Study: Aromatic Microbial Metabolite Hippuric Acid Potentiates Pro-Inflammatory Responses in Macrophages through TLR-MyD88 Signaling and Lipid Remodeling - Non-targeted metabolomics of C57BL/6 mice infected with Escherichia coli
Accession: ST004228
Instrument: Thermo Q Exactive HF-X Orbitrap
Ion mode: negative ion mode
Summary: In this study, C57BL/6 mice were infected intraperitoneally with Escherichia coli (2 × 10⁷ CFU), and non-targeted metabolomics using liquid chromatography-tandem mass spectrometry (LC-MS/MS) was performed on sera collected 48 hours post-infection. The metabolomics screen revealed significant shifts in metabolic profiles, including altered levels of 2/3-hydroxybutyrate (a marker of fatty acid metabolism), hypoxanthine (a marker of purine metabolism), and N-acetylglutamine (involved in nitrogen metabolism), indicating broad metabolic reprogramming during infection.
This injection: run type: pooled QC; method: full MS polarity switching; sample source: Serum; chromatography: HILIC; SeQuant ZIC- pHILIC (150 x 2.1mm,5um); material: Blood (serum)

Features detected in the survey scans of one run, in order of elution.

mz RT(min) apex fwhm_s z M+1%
520.1572 8.89 2.1e5 8 - -
436.1654 8.89 2.0e5 9 - -
288.0761 8.91 2.7e6 6 1 8
116.9285 8.91 1.7e6 16 - -
166.0179 8.91 8.1e5 4 - -
397.0798 8.91 4.0e5 9 - -
145.0506 8.93 1.2e6 6 1 6
360.0113 8.93 9.5e5 8 - -
261.0382 8.93 8.4e5 18 - -
187.0613 8.93 4.6e5 9 1 13
362.0069 8.93 4.5e5 7 1 36
189.0882 8.93 4.2e5 8 - -
291.0489 8.93 2.4e5 7 - -
304.0276 8.93 2.4e5 8 - -
110.9852 8.93 2.2e5 11 - -
143.0714 8.93 2.0e5 25 - -
209.0304 8.95 1.7e6 16 1 8
194.9059 8.95 1.5e6 4 - -
128.0353 8.95 1.2e6 8 - -
438.9848 8.95 5.3e5 8 1 21
187.1089 8.95 2.7e5 10 - -
297.9727 8.95 2.7e5 8 - -
261.0640 8.95 2.5e5 6 - -
337.0779 8.95 2.1e5 10 - -
371.0834 8.95 2.1e5 12 - -
157.1234 8.97 1.9e6 22 - -
127.0512 8.97 9.5e5 4 - -
172.9579 8.97 8.3e5 10 - -
175.0248 8.97 7.8e5 18 - -
281.9778 8.97 3.7e5 6 - -
377.0023 8.97 2.8e5 9 - -
166.0180 8.98 2.0e6 7 - -
111.0087 8.98 7.7e5 19 - -
99.0451 8.98 4.8e5 13 - -
390.9818 8.98 3.1e5 7 - -
372.9710 8.98 2.5e5 21 - -
272.8834 8.98 2.5e5 7 - -
232.9248 8.98 2.3e5 20 - -
239.0650 8.98 2.3e5 8 - -
325.1254 9.00 2.9e6 11 1 10
473.5420 9.00 5.2e5 9 3 83
217.0831 9.02 1.8e6 10 1 9
319.0272 9.02 1.5e6 15 - -
146.0458 9.02 1.5e6 5 - -
286.0029 9.02 1.5e6 15 1 11
710.8181 9.02 1.3e6 10 2 80
145.0516 9.02 6.7e5 4 - -
157.0506 9.02 2.7e5 13 - -
84.0091 9.04 3.0e6 9 - -
306.0767 9.04 1.1e6 16 - -
506.0449 9.04 2.3e5 10 - -
340.0676 9.06 5.1e5 11 1 13
145.0562 9.06 3.7e5 4 - -
492.1455 9.06 3.3e5 8 - -
116.0353 9.06 2.6e5 11 - -
143.9158 9.06 2.6e5 15 - -
167.0438 9.08 1.0e6 17 - -
459.1700 9.08 2.8e5 10 1 36
165.0193 9.08 2.5e5 270 - -
214.0487 9.08 2.1e5 8 - -
291.1312 9.10 3.7e6 8 1 9
129.0193 9.10 3.3e6 9 - -
87.0088 9.10 2.5e6 13 - -
107.0251 9.10 3.7e5 9 - -
329.0871 9.10 2.9e5 10 - -
167.0211 9.10 2.2e5 16 - -
93.0346 9.12 3.3e6 4 - -
174.9567 9.12 2.3e6 19 - -
143.1079 9.12 1.8e6 12 - -
356.1500 9.12 8.9e5 11 - -
101.0720 9.12 7.8e5 9 - -
493.1205 9.12 7.0e5 9 1 21
125.0356 9.12 5.2e5 10 - -
131.0009 9.12 4.6e5 8 - -
481.1646 9.12 4.0e5 9 - -
347.0508 9.12 3.0e5 9 - -
115.9207 9.12 3.0e5 11 - -
144.0669 9.12 2.7e5 9 - -
144.5545 9.12 2.6e5 7 - -
145.5720 9.12 2.3e5 8 - -
84.0455 9.12 2.2e5 8 - -
109.0407 9.12 2.2e5 8 - -
134.0490 9.12 2.1e5 3 - -
263.0093 9.13 1.6e6 9 1 4
145.0657 9.13 1.2e6 9 1 19
124.0403 9.13 7.7e5 80 1 8
145.0677 9.13 3.1e5 8 - -
327.0131 9.13 3.1e5 10 - -
284.9913 9.13 3.0e5 8 - -
231.0624 9.13 2.6e5 11 - -
423.0012 9.13 2.6e5 10 - -
145.0769 9.13 2.5e5 8 - -
152.0023 9.13 2.3e5 10 - -
103.9989 9.15 7.5e5 88 - -
336.8987 9.15 5.9e5 18 1 24
146.0421 9.15 5.5e5 8 - -
336.0793 9.15 3.0e5 8 - -
145.0718 9.15 2.1e5 7 - -
147.0490 9.17 4.1e6 7 1 2
151.0626 9.17 2.9e6 9 - -
89.0245 9.17 1.6e6 13 - -
314.0973 9.17 1.5e6 8 1 11
148.0500 9.17 5.6e5 9 - -
107.0665 9.17 4.9e5 8 - -
146.0493 9.17 4.1e5 9 - -
134.0491 9.17 3.7e5 6 - -
660.2942 9.17 3.3e5 8 2 63
200.0565 9.17 2.7e5 11 - -
93.0346 9.19 3.5e6 12 - -
138.0197 9.19 2.8e6 4 - -
91.0221 9.19 2.0e6 22 - -
157.1234 9.19 1.8e6 8 - -
146.0486 9.19 4.6e5 11 - -
188.1041 9.19 4.2e5 9 - -
348.0350 9.19 3.7e5 8 - -
103.0531 9.19 3.2e5 9 - -
129.0323 9.19 3.0e5 8 - -
190.0180 9.19 2.8e5 10 - -
250.0198 9.19 2.1e5 6 - -
337.0633 9.19 2.1e5 7 - -
146.0504 9.19 2.0e5 9 - -
143.1079 9.21 1.8e6 4 - -
173.0568 9.21 9.8e5 9 1 8
315.0814 9.21 5.6e5 7 - -
261.0729 9.21 3.2e5 7 - -
252.0185 9.21 3.1e5 11 - -
240.0008 9.21 3.1e5 8 - -
243.0624 9.21 3.1e5 7 - -
247.0937 9.23 1.0e6 9 1 8
168.0279 9.23 4.0e5 10 - -
320.0113 9.23 3.7e5 7 - -
204.0514 9.23 2.5e5 9 - -
180.9000 9.25 6.8e5 3 - -
155.0350 9.25 6.4e5 10 - -
228.0281 9.25 5.5e5 6 - -
227.0440 9.25 5.1e5 8 - -
113.0357 9.25 3.3e5 11 - -
250.0100 9.25 2.7e5 7 - -
390.9816 9.25 2.1e5 11 - -
114.0196 9.26 2.5e5 11 - -
267.0723 9.26 2.0e5 10 - -
138.0197 9.28 2.5e6 6 - -
174.9567 9.28 1.9e6 6 - -
91.0221 9.28 1.9e6 5 1 3
143.1078 9.28 1.7e6 5 - -
193.0354 9.28 6.3e5 15 - -
213.0283 9.28 2.8e5 8 - -
264.0410 9.28 2.3e5 12 - -
235.0104 9.28 2.3e5 6 - -
333.9171 9.28 2.0e5 16 - -
180.9001 9.30 3.6e6 5 - -
159.0299 9.30 2.1e6 3 - -
260.0236 9.30 1.4e6 11 - -
89.0245 9.30 1.3e6 10 - -
896.9070 9.30 3.0e5 11 2 104
273.0021 9.30 2.6e5 9 - -
314.9581 9.30 2.0e5 9 - -
160.0616 9.32 3.3e6 5 - -
76.9701 9.32 1.0e6 26 - -
340.9032 9.32 8.0e5 14 1 17
292.0628 9.32 5.1e5 10 - -
82.9790 9.32 3.6e5 9 - -
129.0194 9.34 3.9e6 16 - -
204.9130 9.34 3.6e6 7 - -
84.0091 9.34 3.2e6 34 - -
286.8951 9.34 2.0e6 6 - -
184.9387 9.34 1.4e6 9 - -
89.0245 9.34 1.4e6 10 - -
85.0295 9.34 1.0e6 12 - -
115.0400 9.34 9.5e5 6 - -
326.8973 9.34 7.6e5 8 1 9
223.9232 9.34 6.7e5 8 - -
360.8679 9.34 6.6e5 8 1 15
240.9342 9.34 5.7e5 8 - -
159.9516 9.34 5.6e5 14 - -
262.9259 9.34 4.4e5 11 - -
283.8900 9.34 3.6e5 9 1 21
284.8873 9.34 2.9e5 8 - -
266.9208 9.34 2.7e5 8 - -
224.9280 9.34 2.2e5 8 - -
348.8902 9.34 2.2e5 8 - -
244.9052 9.34 2.1e5 9 - -
282.8904 9.36 4.2e6 9 - -
214.0488 9.36 2.6e6 5 1 5
138.0196 9.36 2.4e6 7 - -
244.9388 9.36 1.4e6 7 - -
140.9415 9.36 6.6e5 14 - -
300.9009 9.36 6.3e5 9 - -
224.9204 9.36 4.1e5 8 - -
346.8619 9.36 2.9e5 6 - -
262.9161 9.36 2.6e5 10 - -
180.9001 9.38 4.2e6 8 - -
258.8774 9.38 6.4e5 11 - -
181.9002 9.38 4.2e5 9 1 13
318.9114 9.38 4.1e5 9 - -
194.8793 9.38 3.7e5 11 - -
374.8736 9.38 3.3e5 15 1 26
418.8809 9.38 3.0e5 15 - -
162.8894 9.38 2.3e5 10 - -
342.8570 9.38 2.2e5 9 - -
